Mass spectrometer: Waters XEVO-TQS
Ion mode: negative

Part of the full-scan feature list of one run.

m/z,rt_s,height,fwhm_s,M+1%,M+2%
283.779,84,1.2e6,24,-,-
255.285,84,1.1e6,20,-,-
276.095,86,3.5e6,8,-,-
276.288,86,2.6e6,8,-,-
296.841,86,1.7e6,31,-,-
97.307,86,1.2e6,12,-,-
783.928,88,3.2e6,10,-,-
275.967,88,3.2e6,8,-,-
275.775,88,2.9e6,8,-,-
276.159,90,3.0e6,8,-,-
275.839,90,3.0e6,8,-,-
255.541,90,1.5e6,12,-,-
219.042,90,1.4e6,39,-,-
117.031,92,1.3e6,22,-,-
334.811,94,1.3e6,22,-,-
225.061,94,1.1e6,20,-,-
324.630,96,1.9e6,24,-,-
223.781,96,1.2e6,16,-,-
94.553,98,4.3e6,14,-,-
146.681,98,2.1e6,45,-,-
313.745,98,1.5e6,24,-,-
61.699,100,1.2e7,14,-,-
61.827,100,1.1e7,12,-,-
61.763,100,8.9e6,14,-,-
61.955,100,7.9e6,16,-,-
60.610,100,7.2e6,12,-,-
61.251,100,6.8e6,10,-,-
95.257,100,5.0e6,14,-,-
134.322,100,3.0e6,22,-,-
154.942,100,2.4e6,45,-,-
283.011,100,2.1e6,14,-,-
160.129,100,1.6e6,10,-,-
219.106,100,1.6e6,18,-,-
218.786,100,1.3e6,53,-,-
61.891,102,9.5e6,12,-,-
61.571,102,9.3e6,12,-,-
62.019,102,9.3e6,14,-,-
61.635,102,8.3e6,14,-,-
60.802,102,8.1e6,14,-,-
60.866,102,7.8e6,14,-,-
60.930,102,7.5e6,12,-,-
95.065,102,6.7e6,14,-,-
205.979,102,3.4e6,86,-,-
60.418,102,3.3e6,33,-,-
339.229,102,2.5e6,12,-,-
137.011,102,2.3e6,20,-,-
339.101,102,2.1e6,43,-,-
135.282,102,2.1e6,10,-,-
311.568,102,2.0e6,33,-,-
173.385,102,1.9e6,39,-,-
313.938,102,1.6e6,12,-,-
224.933,102,1.1e6,16,-,-
60.674,104,8.0e6,12,-,-
61.186,104,7.3e6,14,-,-
62.275,104,7.1e6,12,-,-
62.211,104,6.7e6,16,-,-
60.738,104,6.7e6,12,-,-
136.307,104,4.7e6,12,-,-
203.738,104,3.4e6,63,-,-
132.465,104,3.3e6,12,-,-
132.401,104,2.9e6,51,-,-
161.986,104,2.0e6,33,-,-
311.440,104,1.8e6,29,-,-
294.857,104,1.7e6,22,-,-
135.346,104,1.7e6,12,-,-
339.293,104,1.6e6,12,-,-
313.553,104,1.4e6,12,-,-
297.162,104,1.3e6,24,-,-
94.937,106,7.8e6,14,-,-
134.578,106,5.2e6,20,-,-
132.593,106,4.6e6,8,-,-
133.105,106,3.8e6,18,-,-
132.657,106,3.7e6,63,-,-
325.527,106,3.1e6,31,-,-
161.730,106,2.5e6,49,-,-
137.139,106,2.3e6,59,-,-
159.553,106,2.2e6,18,-,-
162.050,106,2.2e6,20,-,-
313.617,106,1.9e6,12,-,-
116.967,106,1.8e6,35,-,-
187.921,106,1.3e6,20,-,-
325.847,106,1.0e6,14,-,-
225.446,106,1.0e6,16,-,-
190.995,108,1.7e6,22,-,-
204.250,108,1.7e6,14,-,-
283.459,110,2.1e6,20,-,-
237.036,110,1.8e6,29,-,-
234.218,110,1.6e6,16,-,-
292.744,110,1.6e6,22,-,-
283.587,110,1.5e6,20,-,-
234.859,112,3.8e6,53,-,-
236.075,112,1.9e6,31,-,-
255.157,114,2.4e6,20,-,-
236.267,114,1.9e6,27,-,-
154.878,116,1.6e6,31,-,-
234.410,118,3.1e6,27,-,-
230.824,118,2.9e6,16,-,-
311.504,118,1.7e6,29,-,-
154.622,118,1.5e6,53,-,-
224.037,118,1.5e6,24,-,-
